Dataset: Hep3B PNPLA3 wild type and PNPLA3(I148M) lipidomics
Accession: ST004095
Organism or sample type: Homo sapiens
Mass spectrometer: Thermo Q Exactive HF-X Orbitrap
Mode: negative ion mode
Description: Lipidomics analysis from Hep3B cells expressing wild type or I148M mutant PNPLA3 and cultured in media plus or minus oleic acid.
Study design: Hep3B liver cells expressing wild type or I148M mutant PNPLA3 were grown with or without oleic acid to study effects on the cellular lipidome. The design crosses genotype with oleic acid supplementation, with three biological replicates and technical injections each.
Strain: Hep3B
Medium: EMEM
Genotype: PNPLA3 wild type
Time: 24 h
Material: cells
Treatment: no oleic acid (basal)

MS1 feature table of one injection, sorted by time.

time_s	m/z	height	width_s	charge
910	215.1285	4.0e4	34	-
910	757.6477	4.0e4	9	1
910	761.6059	4.0e4	9	-
910	285.9087	3.9e4	7	-
910	247.8195	3.9e4	17	-
910	440.8888	3.7e4	12	-
910	732.5552	3.7e4	9	-
910	682.5985	3.6e4	4	-
910	336.9418	3.6e4	8	-
910	552.5444	3.6e4	9	-
910	229.1443	3.5e4	14	-
910	285.2072	3.5e4	31	-
910	239.1287	3.5e4	50	-
911	527.4669	1.6e5	12	1
911	397.3687	8.9e4	11	1
911	682.5298	4.7e4	8	-
911	1289.8454	4.4e4	7	1
911	315.2540	4.3e4	14	-
911	243.1600	4.2e4	16	-
911	521.4941	3.9e4	8	-
911	329.2334	3.9e4	15	-
911	462.3229	3.5e4	10	-
911	624.8685	3.4e4	16	-
912	229.9055	4.3e4	41	-
912	650.8685	4.3e4	12	-
912	751.5167	4.3e4	13	-
912	249.0286	3.8e4	17	-
913	846.6694	1.1e5	8	1
913	709.5438	6.4e4	8	1
914	814.6426	2.2e5	9	1
914	689.5362	9.0e4	7	1
914	906.6350	8.0e4	6	1
914	274.9768	5.6e4	21	-
914	754.5770	3.8e4	18	1
915	1016.7257	1.7e5	8	1
917	733.5446	7.5e4	6	-
917	864.5748	5.6e4	8	1
917	801.5319	5.2e4	5	-
917	702.5454	3.7e4	8	-
918	758.5709	2.6e5	16	1
918	1068.6872	1.2e5	6	1
918	596.5628	8.8e4	6	1
918	890.5890	5.1e4	8	-
919	824.6618	9.9e4	7	1
919	700.6091	5.3e4	7	-
920	728.5607	2.5e5	9	1
920	1187.7509	1.4e5	14	1
920	938.6558	8.6e4	6	1
920	664.5504	6.6e4	7	-
920	894.6218	5.1e4	20	1
920	873.6407	3.4e4	20	-
921	1032.7210	1.7e5	5	1
921	768.5972	7.9e4	5	-
921	934.6552	3.6e4	24	1
922	820.5835	2.9e5	6	1
922	846.6237	2.2e5	29	1
922	869.6773	1.2e5	18	-
922	885.6349	9.3e4	19	-
922	694.5609	3.9e4	6	-
923	1534.8953	6.3e4	6	1
923	348.9541	4.8e4	36	-
923	876.6900	3.6e4	9	-
924	819.6511	1.5e5	19	-
924	840.6192	3.6e4	24	1
925	677.5450	2.2e5	38	-
925	872.6374	5.9e4	25	-
925	1628.9605	3.9e4	8	1
926	764.6055	7.4e4	11	1
926	904.6079	3.7e4	13	-
926	297.0591	3.7e4	37	-
927	875.6860	5.5e4	9	-
928	1095.8536	2.0e5	73	1
928	1246.7652	1.0e5	7	1
928	678.5486	1.0e5	68	-
928	910.6549	5.9e4	17	-
928	1132.7751	5.5e4	5	1
928	1255.7695	5.3e4	7	1
928	839.6185	5.3e4	31	-
928	1279.8250	4.7e4	8	1
928	944.7043	4.6e4	6	-
928	658.4776	3.6e4	35	-
928	227.9815	3.5e4	31	-
928	1168.7520	3.4e4	4	-
929	990.7100	2.9e5	7	1
929	762.6011	2.2e5	114	-
929	846.5642	1.4e5	7	1
929	914.5509	5.8e4	7	1
929	886.6370	5.6e4	17	-
929	1058.6975	5.3e4	8	1
929	1437.8434	4.3e4	9	1
929	1314.7514	4.1e4	6	1
930	1369.8568	2.6e5	7	1
930	808.5869	2.5e5	8	1
930	868.6062	2.2e5	14	1
930	840.6578	2.2e5	7	1
930	1331.8176	2.1e5	6	1
930	859.5871	1.7e5	29	1
930	908.6428	8.4e4	6	1
930	224.8799	7.3e4	73	-
930	1399.8058	6.0e4	6	1
930	1075.8844	4.3e4	8	-
930	595.3253	3.5e4	16	-
931	654.5600	1.2e5	8	-
931	678.6039	1.2e5	6	1
931	618.5828	6.4e4	7	1
931	1044.8565	5.0e4	23	1
931	1182.7813	4.7e4	12	-
931	749.6028	4.4e4	9	-
932	730.5762	7.4e4	13	-
932	221.8784	6.5e4	28	-
932	919.6291	4.1e4	6	1
932	248.9450	3.8e4	9	-
933	622.5782	2.2e5	6	1
933	690.5656	1.9e5	6	1
933	958.6280	3.5e4	8	-
934	655.5631	2.1e5	8	1
934	912.6496	7.1e4	20	-
934	848.6269	3.9e4	27	-
934	628.5441	2.0e5	7	1
934	752.5506	7.8e4	7	1
934	275.0763	5.0e4	55	-
935	592.5672	1.0e5	7	-
936	790.5977	3.4e4	20	-
937	979.6361	4.1e4	13	-
937	821.6109	4.0e4	18	-
938	1192.7936	7.9e4	5	1
938	866.6296	6.6e4	26	1
939	911.6483	1.4e5	15	-
939	300.0964	1.4e5	75	-
939	288.9365	6.5e4	82	-
939	834.5296	5.1e4	52	-
940	872.6184	1.9e5	7	1
940	1154.7775	1.1e5	7	1
940	827.5989	9.4e4	8	1
940	810.6013	8.7e4	8	-
940	1084.7128	8.7e4	7	-
940	703.5906	7.6e4	12	1
940	1163.7510	6.0e4	28	1
940	828.6572	4.4e4	5	-
941	769.6232	1.3e5	6	1
941	206.9722	1.0e5	280	-
941	893.6488	8.6e4	18	-
941	754.5770	5.1e4	14	-
941	776.6413	5.1e4	5	-
941	229.1442	3.7e4	19	-
942	720.5767	1.8e5	6	1
942	764.6037	1.4e5	11	1
942	696.6150	9.6e4	10	1
942	890.6940	8.8e4	5	1
942	990.6467	8.4e4	6	1
942	203.9406	4.6e4	22	-
942	880.6075	4.5e4	18	-
942	243.9466	4.2e4	13	-
943	808.6669	2.3e5	5	1
943	628.5438	1.7e5	5	-
943	652.5884	1.4e5	5	1
943	871.6623	1.2e5	7	1
943	812.5848	5.8e4	35	-
944	761.6392	1.9e5	10	1
944	592.5671	9.8e4	6	-
944	816.6125	7.0e4	26	-
944	893.6954	3.4e4	7	-
945	796.5872	9.7e4	10	-
945	847.6483	9.7e4	17	-
945	657.4745	9.2e4	75	-
945	943.7114	6.5e4	14	-
945	299.2590	3.8e4	55	-
945	813.5551	3.7e4	7	-
945	693.6516	1.7e5	12	1
945	407.1686	7.3e4	84	-
945	311.2226	4.8e4	14	-
945	750.5282	4.3e4	9	-
945	229.1078	3.5e4	30	-
946	769.5709	1.4e5	72	-
946	1123.6086	7.9e4	14	1
946	1039.6426	4.3e4	16	-
946	440.4188	4.2e4	40	-
946	743.6341	3.6e4	67	-
947	1061.6375	1.7e5	17	1
947	792.6132	1.2e5	19	-
947	1055.6201	1.1e5	12	-
947	778.6379	1.0e5	23	1
947	941.6378	8.0e4	13	-
947	1670.3514	7.7e4	12	1
947	971.6557	6.8e4	14	1
947	848.6507	5.5e4	10	1
947	1293.8398	5.1e4	6	-
947	915.6350	4.9e4	12	-
947	383.3531	4.3e4	8	-
947	842.6319	3.5e4	21	-
948	987.6336	2.0e5	12	1
948	649.5136	1.2e5	55	1
948	874.6674	7.9e4	14	1
948	1197.6112	7.5e4	10	1
948	983.8404	7.4e4	8	1
948	1191.5937	5.0e4	15	-
948	455.4105	4.5e4	78	-
948	1009.6237	4.3e4	15	1
948	1077.6102	3.9e4	7	1
949	674.4847	5.3e4	108	-
949	909.6897	4.8e4	14	-
949	824.6621	4.6e4	4	-
949	803.5636	4.1e4	5	-
949	462.3225	3.7e4	32	-
950	794.6327	3.1e5	53	-
950	870.6668	1.4e5	6	-
950	840.5739	1.3e5	8	1
950	1129.6249	1.1e5	14	1
950	1103.7320	6.6e4	4	-
950	1056.6245	6.0e4	16	-
950	1051.8266	5.7e4	9	1
950	841.6245	5.0e4	12	-
950	482.3360	4.5e4	12	-
950	977.6765	4.0e4	15	-
950	1265.5995	3.5e4	8	-
950	214.4190	3.5e4	15	-
951	908.5617	4.0e4	6	-
951	243.1600	3.6e4	67	-
951	1192.5991	3.5e4	10	-
952	778.5639	1.7e5	9	1
952	1399.8669	1.4e5	5	1
952	1234.7647	1.2e5	6	1
952	942.6432	7.8e4	13	-
952	1353.8625	6.4e4	5	1
952	914.5902	4.3e4	7	-
952	1265.8466	4.2e4	5	-
952	850.3994	4.0e4	7	-
952	1017.8368	3.7e4	44	-
952	239.1286	3.4e4	8	-
953	681.5791	3.2e5	6	1
953	746.5710	3.1e5	6	1
953	738.5865	1.2e5	7	1
953	691.5676	1.1e5	10	-
953	670.6001	7.8e4	7	-
953	367.2644	5.3e4	7	-
953	865.0445	4.4e4	12	-
953	207.9307	4.1e4	9	-
953	1120.7746	4.0e4	7	1
953	230.9858	3.6e4	57	-
953	872.6306	3.4e4	16	-
954	845.6459	1.4e5	4	1
954	964.6320	9.7e4	5	1
954	214.4479	9.6e4	21	-
954	1409.8882	6.9e4	7	1
954	1164.7531	4.7e4	11	-
954	302.8282	4.3e4	15	-
954	757.6468	4.0e4	24	-
954	818.6277	2.5e5	6	1
954	1198.8049	1.1e5	6	1
954	1189.7657	8.7e4	24	1
954	481.3322	8.6e4	18	-
954	214.4449	8.0e4	14	-
954	692.5713	7.7e4	4	-
954	678.6044	6.1e4	8	-
954	727.5997	4.9e4	41	-
954	943.6408	4.5e4	5	-
954	856.6080	4.0e4	25	-
954	513.4515	3.9e4	26	-
955	1222.8024	8.8e4	4	1
955	750.5290	3.5e4	39	-
956	870.6212	1.0e5	15	1
957	916.6024	7.9e4	7	-
957	825.6327	5.0e4	40	-
957	826.5604	4.2e4	32	-
957	686.5080	3.6e4	6	-
960	1097.5920	4.7e4	24	1
960	917.6080	4.5e4	8	-
960	1104.6126	3.9e4	15	-
960	780.5922	3.6e4	5	-
961	772.6407	1.5e5	19	-
961	887.6581	1.2e5	25	-
961	647.4658	9.1e4	167	-
961	874.6310	8.9e4	6	1
961	1029.6053	5.6e4	18	-
961	373.0499	3.5e4	34	-
962	868.6448	1.5e5	21	1
962	968.6381	1.1e5	22	1
962	640.5896	7.3e4	6	-
962	1171.5968	5.3e4	10	-
962	858.6286	4.9e4	11	-
962	945.6393	4.1e4	20	-
962	832.5947	4.0e4	12	-
963	771.6365	3.2e5	20	-
963	861.6421	3.1e5	27	-
963	918.6231	2.9e5	11	1
963	886.6548	2.1e5	26	-
963	805.5830	1.5e5	24	-
963	1035.6226	1.1e5	21	1
963	708.5771	9.6e4	5	1
963	961.6181	8.9e4	19	1
963	710.6293	7.8e4	5	-
963	894.6607	7.8e4	15	-
963	773.6447	7.1e4	19	-
963	1278.8501	4.8e4	7	-
963	1233.5671	3.5e4	11	-
964	778.6157	1.7e5	5	1
964	711.6325	6.2e4	4	-
964	627.5606	3.7e4	9	-
964	300.9200	3.6e4	13	-
965	821.6309	5.9e4	22	-
965	1103.6092	5.6e4	24	-
965	928.6260	5.1e4	29	1
965	831.5681	4.2e4	8	-
966	967.6349	2.0e5	22	-
966	883.6914	1.6e5	20	1
966	836.6290	7.4e4	22	-
966	1277.8456	4.6e4	5	-
968	862.6444	1.0e5	27	-
968	760.6073	4.2e4	6	-
968	1539.3511	3.8e4	5	1
969	668.5760	1.7e5	6	1
969	695.5951	1.5e5	6	1
969	686.5091	4.1e4	9	-
969	362.8754	4.0e4	52	-
969	1519.8451	4.0e4	5	-
969	826.6346	3.5e4	32	-
969	654.5802	3.4e4	8	-
969	792.5850	1.3e5	7	1
969	1004.7254	1.1e5	7	1
969	776.6023	1.1e5	5	-
969	1337.8653	1.1e5	11	1
969	811.5818	9.7e4	73	-
969	632.5986	9.6e4	6	1
969	214.4486	6.9e4	16	-
969	888.6611	6.2e4	19	-
969	889.6183	4.7e4	13	-
969	902.6093	4.4e4	8	-
969	829.5898	4.4e4	34	-
969	717.6113	3.9e4	34	-
969	662.6088	3.7e4	5	-
969	743.6334	3.6e4	49	-
970	890.5886	2.7e5	7	1
970	808.6666	1.2e5	5	1
970	958.5755	9.8e4	6	1
970	795.6352	9.4e4	40	-
970	936.6712	9.3e4	20	1
970	708.6152	9.1e4	5	1
970	629.4427	6.9e4	39	1
970	1264.7723	6.5e4	5	1
970	1026.5628	5.4e4	5	-
970	1150.7831	5.2e4	4	-
970	895.6641	4.7e4	21	-
970	952.5603	4.5e4	4	-
970	769.6237	4.1e4	4	-
970	531.4084	3.5e4	35	-
971	844.6508	7.0e4	9	1
971	990.6471	5.4e4	6	-
971	699.4950	3.7e4	36	-
972	850.6238	4.2e4	7	-
972	530.3098	3.8e4	24	-
973	1206.8098	2.1e5	6	1
973	1510.9354	6.3e4	7	1
973	796.6338	3.6e4	15	-
974	752.6026	7.9e4	7	1
974	684.6151	4.9e4	6	1
975	795.5881	5.3e4	60	-
975	757.6469	3.9e4	26	-
976	764.6030	2.5e5	7	1
976	696.6155	1.1e5	6	1
976	716.6170	3.7e4	42	-
977	1307.8564	1.3e5	5	1
977	825.6276	5.4e4	6	-
977	778.6386	8.5e4	14	-
977	1044.8568	4.0e4	45	-
978	847.6477	6.2e4	15	-
978	857.5781	5.6e4	9	-
978	909.6893	4.0e4	11	-
979	993.6506	2.6e5	16	1
979	868.6882	1.2e5	5	1
979	830.6748	8.5e4	5	-
979	606.5836	7.2e4	7	-
979	1055.6199	5.8e4	12	1
979	640.5892	5.7e4	5	-
979	1123.6075	5.2e4	19	1
979	744.5967	5.0e4	40	-
979	942.6450	4.3e4	12	-
979	1671.3532	4.0e4	7	-
979	525.4895	3.6e4	25	-
979	983.6173	3.4e4	18	-
980	704.6203	2.6e5	5	1
980	772.6091	2.2e5	4	1
980	747.6171	1.9e5	17	1
980	987.6337	9.5e4	13	1
980	642.5603	8.8e4	8	1
980	971.6561	4.0e4	19	1
981	894.6221	3.2e5	11	1
981	1061.6378	1.4e5	14	1
981	710.6280	1.0e5	5	1
981	920.6376	9.2e4	12	1
981	800.6106	8.8e4	5	-
981	669.5793	8.4e4	7	1
981	874.6650	6.4e4	8	1
981	1197.6111	4.2e4	25	-
982	779.6218	5.3e4	4	-
982	941.6372	4.0e4	11	-
983	1034.7366	1.7e5	7	1
983	752.6027	8.3e4	8	1
983	848.6524	4.1e4	14	-
983	1191.5943	3.9e4	16	-
983	634.5783	3.7e4	5	-
